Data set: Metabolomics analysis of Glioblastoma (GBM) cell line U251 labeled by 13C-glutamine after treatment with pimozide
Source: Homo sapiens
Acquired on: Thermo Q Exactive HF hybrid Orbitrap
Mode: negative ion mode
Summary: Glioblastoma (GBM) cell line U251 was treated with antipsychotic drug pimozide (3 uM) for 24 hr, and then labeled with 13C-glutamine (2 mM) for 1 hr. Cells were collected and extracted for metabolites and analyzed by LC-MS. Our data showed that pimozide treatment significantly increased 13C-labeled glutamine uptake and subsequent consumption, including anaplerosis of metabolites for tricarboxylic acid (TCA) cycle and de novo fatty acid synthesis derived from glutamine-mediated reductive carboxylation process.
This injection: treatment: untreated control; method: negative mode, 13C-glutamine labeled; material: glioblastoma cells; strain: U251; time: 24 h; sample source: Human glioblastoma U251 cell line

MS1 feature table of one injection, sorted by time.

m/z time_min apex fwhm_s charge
213.049 7.01 1.2e6 3 -
518.046 7.01 1.1e6 3 -
654.021 7.01 6.2e5 3 -
281.036 7.01 4.6e5 2 -
722.009 7.01 4.3e5 3 -
391.133 7.01 4.3e5 2 -
600.049 7.01 4.1e5 2 -
707.994 7.01 3.6e5 2 -
285.050 7.01 3.2e5 2 -
220.070 7.01 2.8e5 2 -
459.121 7.01 2.7e5 2 -
464.074 7.01 2.0e5 3 -
217.062 7.01 7.9e5 3 -
142.020 7.01 4.4e5 17 -
151.075 7.01 2.8e5 3 -
195.051 7.02 3.0e5 2 -
219.070 7.02 2.9e5 2 -
234.040 7.02 2.1e5 2 -
250.964 7.02 6.3e5 19 -
625.990 7.02 2.7e5 2 -
84.991 7.03 3.3e5 7 -
346.983 7.03 3.9e5 15 -
182.977 7.04 3.6e5 18 -
414.971 7.05 3.7e5 13 -
345.982 7.05 1.3e6 18 -
129.005 7.05 7.5e5 23 -
400.955 7.05 4.6e5 15 -
834.906 7.05 2.8e5 4 -
523.000 7.05 3.9e5 8 -
152.992 7.06 2.5e5 2 -
278.996 7.06 2.4e5 6 -
264.980 7.06 6.4e5 17 -
385.938 7.06 6.1e5 17 -
670.900 7.06 5.8e5 13 -
726.963 7.06 3.7e5 6 -
691.925 7.06 2.0e5 8 -
684.917 7.07 1.1e6 13 -
588.897 7.07 6.4e5 13 -
590.987 7.07 6.2e5 9 -
373.010 7.07 5.9e5 13 -
386.939 7.07 2.8e5 2 -
210.008 7.07 2.7e5 5 -
223.020 7.07 4.3e5 16 -
468.942 7.07 3.3e5 4 -
535.928 7.07 5.0e5 14 -
196.993 7.07 2.6e5 3 -
660.932 7.07 2.4e5 2 -
131.046 7.08 4.8e5 3 -
712.948 7.08 8.4e5 7 -
199.034 7.08 6.0e5 3 -
752.905 7.08 4.9e5 11 -
381.017 7.08 2.8e5 2 -
848.924 7.08 2.4e5 6 -
820.889 7.08 2.2e5 3 -
277.995 7.08 8.6e5 18 -
780.935 7.08 3.6e5 6 -
592.945 7.08 1.8e5 1 -
318.952 7.08 5.1e5 16 -
482.957 7.08 3.8e5 9 -
725.918 7.08 2.1e5 4 -
176.056 7.08 2.0e5 2 -
313.030 7.09 5.4e5 3 -
738.887 7.09 2.4e5 3 -
386.005 7.09 2.1e5 1 -
449.005 7.09 2.1e5 1 -
228.048 7.09 2.1e5 1 -
245.043 7.10 1.1e6 3 -
182.043 7.10 8.3e5 3 -
400.020 7.10 2.4e5 1 -
496.970 7.10 2.4e5 8 -
332.033 7.10 2.1e5 1 -
564.960 7.10 1.7e5 7 -
440.997 7.10 1.3e6 14 -
698.932 7.10 1.1e6 13 -
160.062 7.10 1.0e6 2 -
250.031 7.10 7.3e5 2 -
658.975 7.10 6.6e5 12 -
766.920 7.10 5.5e5 13 -
318.018 7.10 5.2e5 2 -
617.932 7.10 4.6e5 9 -
631.947 7.10 4.3e5 8 -
732.924 7.10 2.1e5 2 -
714.905 7.10 2.0e5 2 -
700.888 7.10 1.9e5 2 -
213.079 7.11 2.0e5 1 -
495.972 7.11 6.8e5 15 -
442.956 7.11 3.6e5 15 -
618.886 7.11 3.2e5 6 -
645.960 7.11 3.1e5 1 -
563.959 7.11 5.9e5 13 -
195.051 7.11 4.1e5 4 -
577.973 7.12 3.5e5 5 -
713.947 7.13 2.0e5 2 -
441.996 7.13 2.4e5 2 -
355.057 7.13 1.5e5 2 -
359.997 7.13 5.1e5 11 -
491.031 7.13 4.7e5 2 -
600.008 7.13 1.8e5 2 -
464.033 7.14 1.5e6 2 1
486.014 7.14 1.3e6 2 1
410.061 7.14 1.2e6 2 1
350.040 7.14 6.8e5 2 -
554.002 7.14 5.6e5 2 -
423.044 7.14 5.3e5 2 -
469.049 7.14 4.9e5 2 -
568.018 7.14 4.5e5 2 -
500.030 7.14 4.3e5 2 -
478.048 7.14 3.7e5 3 -
415.078 7.14 3.7e5 2 -
509.985 7.14 3.0e5 4 -
292.003 7.14 2.9e5 1 -
659.974 7.14 2.2e5 2 -
156.028 7.14 2.1e5 2 -
412.020 7.14 1.8e5 2 -
344.032 7.14 1.6e5 1 -
636.005 7.14 2.9e5 2 -
621.990 7.14 2.9e5 2 -
142.012 7.14 1.1e6 3 -
532.019 7.14 4.1e5 2 -
74.025 7.14 3.6e5 3 -
432.043 7.14 2.8e5 2 -
348.936 7.16 1.7e5 1 -
240.080 7.18 4.3e5 4 -
84.991 7.18 2.2e5 4 -
161.046 7.18 3.4e5 3 -
180.060 7.19 6.0e5 4 -
236.978 7.21 3.9e5 5 -
168.991 7.21 3.4e5 6 -
254.926 7.21 2.2e5 2 -
304.965 7.22 1.9e5 2 -
130.087 7.22 1.8e5 4 -
524.958 7.22 1.5e5 14 -
539.990 7.23 1.6e5 2 -
457.987 7.23 3.6e5 2 -
443.971 7.23 2.1e5 1 -
96.970 7.24 3.0e5 5 -
525.974 7.24 1.7e5 2 -
375.984 7.24 4.8e5 2 -
512.982 7.24 3.4e5 3 -
594.984 7.24 2.3e5 1 -
535.996 7.24 1.9e5 2 -
589.966 7.24 1.5e5 1 -
240.010 7.24 1.4e6 3 -
391.022 7.24 1.4e6 5 -
307.997 7.24 1.3e6 3 -
386.005 7.24 1.0e6 5 1
322.013 7.24 8.2e5 3 1
254.025 7.24 8.0e5 3 -
459.010 7.24 7.8e5 5 -
444.994 7.24 7.5e5 5 -
453.993 7.24 6.4e5 5 -
389.999 7.24 5.7e5 3 -
526.996 7.24 5.1e5 5 -
439.977 7.24 5.0e5 5 -
521.979 7.24 3.7e5 5 -
473.025 7.24 3.6e5 5 -
405.038 7.24 3.5e5 5 -
541.012 7.24 3.4e5 2 -
468.008 7.24 2.8e5 2 -
404.016 7.24 2.6e5 2 -
507.964 7.24 2.3e5 3 -
472.003 7.24 2.1e5 2 -
336.029 7.24 1.9e5 2 -
608.999 7.24 1.8e5 2 -
603.982 7.24 1.6e5 1 -
457.002 7.24 1.5e5 1 -
436.044 7.24 2.0e5 1 -
389.016 7.24 1.9e5 2 -
368.055 7.25 3.7e5 3 -
310.022 7.25 1.5e5 4 -
243.036 7.25 1.8e5 3 -
284.098 7.25 8.0e5 2 -
500.036 7.25 5.0e5 3 -
295.052 7.25 4.7e5 2 -
253.041 7.25 1.8e5 1 -
100.934 7.25 1.8e5 2 -
187.997 7.25 1.7e5 1 -
300.069 7.26 6.4e5 2 -
312.095 7.26 4.1e5 4 -
216.039 7.26 3.9e5 3 -
363.039 7.26 2.9e5 2 -
230.007 7.26 2.0e5 3 -
401.979 7.26 1.7e5 2 -
317.160 7.26 1.7e5 4 -
435.059 7.26 1.7e5 2 -
152.067 7.26 1.6e5 2 -
318.018 7.26 1.4e6 5 -
371.990 7.26 1.4e6 5 1
337.064 7.26 1.1e6 2 -
250.030 7.26 1.0e6 4 -
278.087 7.26 9.5e5 2 -
437.065 7.26 7.4e5 3 -
273.070 7.26 7.2e5 2 1
74.025 7.26 6.6e5 3 -
153.067 7.26 6.5e5 3 -
345.089 7.26 5.2e5 2 1
387.114 7.26 5.0e5 3 -
367.072 7.26 3.7e5 3 -
505.053 7.26 3.0e5 3 -
400.021 7.26 2.6e5 5 -
